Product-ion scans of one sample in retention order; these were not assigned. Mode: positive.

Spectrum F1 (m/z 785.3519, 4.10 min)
abundant	741.3613
less abundant	598.3190; 785.3493
low abundance	84.9656; 299.3717; 343.6988; 398.2046

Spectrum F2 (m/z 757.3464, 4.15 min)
abundant	181.1010; 277.1146
less abundant	195.1164; 241.1226
low abundance	179.0854

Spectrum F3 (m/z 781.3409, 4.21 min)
abundant	297.0800
less abundant	143.0854; 277.1138
low abundance	183.1169; 227.1425; 245.1532; 298.0860

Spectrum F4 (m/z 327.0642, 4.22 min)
abundant	128.0527; 130.0487; 327.0638
less abundant	90.0371; 100.0214; 120.0442; 146.0266; 172.0428; 174.0385; 190.0316; 192.0275
low abundance	82.0652; 92.0328; 148.0226; 164.0364; 192.0458; 222.0215; 224.0170

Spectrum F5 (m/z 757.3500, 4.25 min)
abundant	181.1010; 277.1138
less abundant	195.1164; 241.1222
low abundance	166.0780; 179.0852; 223.1120

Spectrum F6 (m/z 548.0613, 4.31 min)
abundant	88.0215; 222.0220; 291.0250; 337.0307
less abundant	112.0216; 121.0284; 179.0307; 219.9884; 287.0483; 428.0397
low abundance	176.0168; 210.0217; 258.0454; 275.0302; 299.0514; 321.0359; 339.0471; 383.0199

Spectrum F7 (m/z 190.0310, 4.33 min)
abundant	190.0320
less abundant	120.0442; 149.0232
low abundance	163.0206; 178.2129

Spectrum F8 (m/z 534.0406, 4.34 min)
abundant	121.0283; 222.0219; 277.0076; 323.0154; 414.0244
less abundant	325.0310; 369.0049
low abundance	203.0275; 261.0149; 307.0191; 368.0186

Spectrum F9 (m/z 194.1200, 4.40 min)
abundant	135.0439; 194.1174
low abundance	107.0489; 120.0443

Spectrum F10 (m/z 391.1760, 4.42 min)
abundant	165.0909; 263.2003; 309.2054
less abundant	149.0234; 167.1066; 235.2056; 291.1950
low abundance	95.0854; 97.0647; 119.0854; 151.1115; 179.1064; 207.1377; 217.1952; 245.1897; 249.1852

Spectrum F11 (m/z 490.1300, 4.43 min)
abundant	232.0039
less abundant	235.1094; 244.0040
low abundance	169.1011; 281.1140; 490.1288

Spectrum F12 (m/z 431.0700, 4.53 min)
abundant	137.0055; 206.0269; 208.0426
less abundant	413.0623
low abundance	367.0575; 395.0516

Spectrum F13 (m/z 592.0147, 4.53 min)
abundant	474.9891; 592.0146
less abundant	100.0215; 128.0527; 146.0268; 490.9598
low abundance	358.9962; 361.0114; 404.9961; 428.9840; 444.9673; 488.0209

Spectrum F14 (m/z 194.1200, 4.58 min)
abundant	135.0439; 194.1172
low abundance	107.0489; 120.0444

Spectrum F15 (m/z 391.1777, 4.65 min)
abundant	263.2003; 291.1950; 309.2053
less abundant	149.0232; 165.0909; 167.1065; 235.2053
low abundance	179.1067; 249.1842; 368.0384

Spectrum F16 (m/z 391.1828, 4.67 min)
abundant	149.0233; 165.0910; 263.2004; 309.2078
less abundant	167.1067; 235.2055; 291.1949; 309.1720
low abundance	179.1071; 249.1856

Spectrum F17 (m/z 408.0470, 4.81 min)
abundant	222.0219
less abundant	176.0163; 263.2002; 309.2051; 408.0466
low abundance	165.0910; 291.1941

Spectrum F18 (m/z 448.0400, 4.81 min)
abundant	208.0426; 209.0458; 210.0368; 222.0584; 223.0618; 224.0527; 225.0569; 228.0091; 243.0196
less abundant	137.0056; 139.0013; 206.0266; 207.0302; 208.0230; 209.0264; 211.0411; 370.0566; 416.0634

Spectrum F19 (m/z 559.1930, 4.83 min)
abundant	173.0709; 277.0638
less abundant	559.1929
low abundance	112.0216

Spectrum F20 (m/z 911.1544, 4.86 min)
abundant	228.0089; 467.0704
less abundant	230.0244; 435.0436

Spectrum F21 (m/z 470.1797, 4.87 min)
abundant	247.1688
less abundant	234.0390; 426.1915
low abundance	229.0118; 230.0047; 231.0088; 248.1725

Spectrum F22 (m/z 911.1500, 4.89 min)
abundant	228.0091; 467.0704
less abundant	230.0241; 435.0441

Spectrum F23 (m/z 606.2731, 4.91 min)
abundant	190.0320; 208.0426
less abundant	120.0444; 178.0324; 237.1853; 352.0849
low abundance	153.0910; 370.0952; 588.2592

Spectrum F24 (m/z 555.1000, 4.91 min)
abundant	100.0215; 175.0864; 190.0322; 215.9967; 221.0741; 277.0476; 302.0538; 335.0336
less abundant	178.0323
low abundance	183.0161; 275.0311; 279.0622; 301.0453

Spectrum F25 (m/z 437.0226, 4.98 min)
abundant	317.0020; 437.0225
less abundant	299.9749; 317.9861
low abundance	230.0244

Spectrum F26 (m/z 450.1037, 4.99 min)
abundant	208.0426; 209.0459; 210.0373; 211.0411; 418.0778
less abundant	120.0444; 137.0054; 139.0010; 178.0320; 179.0353; 180.0265; 181.0308; 281.0286; 432.0957
low abundance	121.0283; 138.0086

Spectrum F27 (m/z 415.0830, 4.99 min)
abundant	208.0425
less abundant	137.0054; 222.0219; 415.0778
low abundance	120.0443; 121.0283; 178.0320; 190.0318

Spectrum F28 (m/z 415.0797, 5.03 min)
abundant	137.0055; 208.0425; 209.0458
less abundant	120.0444; 138.0087; 178.0320; 296.1304
low abundance	121.0286; 121.0476; 179.0358; 190.0318; 191.0350; 253.1189

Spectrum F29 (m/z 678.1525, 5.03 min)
abundant	220.0426; 222.0219
less abundant	190.0318; 205.0430; 392.0508; 408.0459; 596.0847
low abundance	207.0592; 256.0536; 394.0682; 419.0639; 537.4832

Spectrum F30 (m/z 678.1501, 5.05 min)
abundant	205.0426; 220.0426; 222.0225
less abundant	190.0320; 207.0587; 392.0515; 408.0446; 537.4844; 596.0858
low abundance	256.0533; 394.0674; 419.0621

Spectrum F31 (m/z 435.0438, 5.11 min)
abundant	228.0090
less abundant	230.0243; 321.1427
low abundance	115.0755; 435.0435

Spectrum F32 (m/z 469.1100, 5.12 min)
abundant	409.0865; 469.1075
less abundant	190.0318; 407.1073
low abundance	141.0700; 208.0432; 250.0056; 279.9647; 351.0460; 433.0864; 451.0972

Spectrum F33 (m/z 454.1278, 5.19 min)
abundant	220.0427; 334.1079; 454.1286
less abundant	335.0919
low abundance	306.1130

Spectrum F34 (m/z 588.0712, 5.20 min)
abundant	234.0040
less abundant	190.0319; 208.0425; 261.9987; 281.0917; 282.0578; 309.0685; 327.0792; 381.0359; 588.0709
low abundance	114.9670; 137.0055; 163.0211; 263.0810; 266.1047; 294.0992

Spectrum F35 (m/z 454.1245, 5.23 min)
abundant	220.0430; 334.1082; 454.1252
less abundant	194.0269; 208.0432; 248.0740; 335.0909
low abundance	88.0464; 160.0359; 229.0211; 404.1272

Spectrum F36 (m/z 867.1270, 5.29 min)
abundant	216.0287; 234.0390; 449.0588
less abundant	423.0630
low abundance	215.0316; 233.0416; 235.0419; 409.0495; 767.2620

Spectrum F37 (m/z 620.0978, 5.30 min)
abundant	208.0426; 381.0360; 382.0438
less abundant	137.0055; 230.0269; 234.0040; 235.0119
low abundance	191.0397; 202.0318; 222.0584; 261.9989

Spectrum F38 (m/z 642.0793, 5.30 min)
abundant	403.0178
less abundant	230.0245; 404.0255
low abundance	228.0086; 405.0355

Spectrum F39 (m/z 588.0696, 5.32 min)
abundant	137.0059; 208.0428; 234.0043; 235.0116; 381.0369; 382.0439
less abundant	230.0272
low abundance	115.9750; 120.0445; 190.0325; 191.0397; 202.0316; 261.9991; 414.5047

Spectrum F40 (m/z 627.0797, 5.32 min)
abundant	265.0406; 416.0498; 507.0592; 627.0802
less abundant	190.0324; 270.9972; 298.0200; 301.0069; 417.0568; 421.0272; 462.0368; 490.0305; 508.0415
low abundance	200.0139; 234.0201; 255.9872; 418.0658; 507.1327

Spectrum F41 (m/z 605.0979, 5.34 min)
abundant	190.0320
less abundant	205.0431; 207.0588; 208.0428; 217.0433; 234.0042; 236.0203; 261.9988; 281.0413; 394.0680
low abundance	121.0283; 161.0710; 173.0719; 264.0146; 349.0128; 381.0370; 485.0756; 605.0983

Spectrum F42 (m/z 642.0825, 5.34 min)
abundant	230.0247; 403.0180
less abundant	404.0262
low abundance	208.0432; 227.0250; 228.0088; 229.0172; 265.0396; 381.0374; 405.0356

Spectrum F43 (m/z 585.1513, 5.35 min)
abundant	137.0055; 207.0807; 208.0428; 258.0217; 360.1056
less abundant	179.0859; 202.0320; 206.0271; 411.0470; 567.1363
low abundance	120.0443; 190.0321; 194.0276; 213.0726; 230.0269

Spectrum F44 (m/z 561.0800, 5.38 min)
abundant	354.0464
less abundant	208.0426; 218.0481; 271.0089; 390.0463; 543.0712; 561.0817
low abundance	137.0055; 179.0372; 190.0322; 367.0565; 378.0471

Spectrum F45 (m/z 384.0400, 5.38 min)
abundant	235.9996; 237.0030; 384.0360
less abundant	264.9979
low abundance	116.9629; 235.0076; 263.9946

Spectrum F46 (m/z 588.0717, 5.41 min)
abundant	208.0427; 234.0041; 235.0120; 381.0363; 382.0441
less abundant	137.0055; 191.0399; 202.0319; 230.0271; 261.9988
low abundance	115.9749; 120.0443; 229.0194; 588.0714

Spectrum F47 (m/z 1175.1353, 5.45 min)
abundant	208.0428; 381.0363; 382.0440
less abundant	137.0056; 234.0042; 235.0121; 588.0711
low abundance	191.0397; 230.0263; 261.9984

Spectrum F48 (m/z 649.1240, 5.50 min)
abundant	205.0430; 206.0271; 208.0427; 393.0602
less abundant	137.0056; 178.0321; 190.0321; 191.0397; 217.0430; 274.0224; 394.0687; 410.0621
low abundance	259.0535; 392.0506; 395.0505; 446.0645; 508.4488; 599.0899

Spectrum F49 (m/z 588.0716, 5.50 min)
abundant	208.0427; 381.0363; 382.0440
less abundant	137.0056; 191.0398; 230.0270; 234.0041; 235.0120
low abundance	115.9749; 202.0322; 261.9987

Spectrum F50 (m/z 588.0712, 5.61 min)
abundant	208.0425; 234.0036; 381.0357; 382.0435
less abundant	137.0057; 230.0269; 235.0115
low abundance	115.9740; 191.0386; 202.0316; 261.9999

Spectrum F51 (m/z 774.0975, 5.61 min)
abundant	190.0320; 381.0360; 394.0677
less abundant	234.0039
low abundance	191.0395; 261.9988; 377.0415; 382.0432; 393.0599; 570.0607

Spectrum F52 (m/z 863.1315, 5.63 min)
abundant	216.0285; 449.0606
less abundant	448.0655
low abundance	215.0320; 423.0652

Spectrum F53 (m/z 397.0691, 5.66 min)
abundant	190.0322; 191.0351; 192.0274; 193.0310; 397.0704
low abundance	120.0446; 222.0226; 369.3635

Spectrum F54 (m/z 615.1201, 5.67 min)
abundant	190.0319; 220.0422; 379.0576
less abundant	205.0432; 360.0794; 394.0663
low abundance	260.0203; 583.0872

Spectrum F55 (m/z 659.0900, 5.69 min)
abundant	100.0215; 288.0381; 381.0359
less abundant	180.0480; 234.0039; 279.0618
low abundance	190.0320; 219.0586; 261.9989; 289.0469; 466.0715

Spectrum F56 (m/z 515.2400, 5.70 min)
abundant	175.0868; 190.0322; 221.0743
low abundance	78.8734; 108.1351; 147.0246; 156.1134; 204.8022; 294.9897; 322.2667; 512.5609

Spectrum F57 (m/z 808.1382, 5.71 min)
abundant	190.0320; 394.0681
less abundant	191.0394; 205.0425; 208.0427; 395.0625; 601.1027
low abundance	217.0426; 367.0537; 393.0605

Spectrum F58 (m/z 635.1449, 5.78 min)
abundant	137.0055; 190.0320; 208.0424; 379.0564; 396.0843; 603.1174
less abundant	173.0708; 178.0320; 205.0431; 350.0955

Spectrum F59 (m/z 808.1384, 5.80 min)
abundant	190.0320; 208.0426; 394.0677
less abundant	191.0398; 205.0429; 217.0430; 601.1030
low abundance	137.0055; 243.0583; 259.0117; 367.0565; 379.0568; 395.0543; 583.0920

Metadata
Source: Pseudomonas
Instrument: Q Exactive
Preparation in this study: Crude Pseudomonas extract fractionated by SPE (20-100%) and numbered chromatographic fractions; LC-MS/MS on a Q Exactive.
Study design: Bioactivity-guided fractionation of a crude Pseudomonas extract. The extract was separated by solid-phase extraction steps and numbered fractions, which were analysed by LC-MS/MS.
Fraction: 2
Dataset: Fractions Pseudomonas
Keywords: Bioactivity guided fractionation
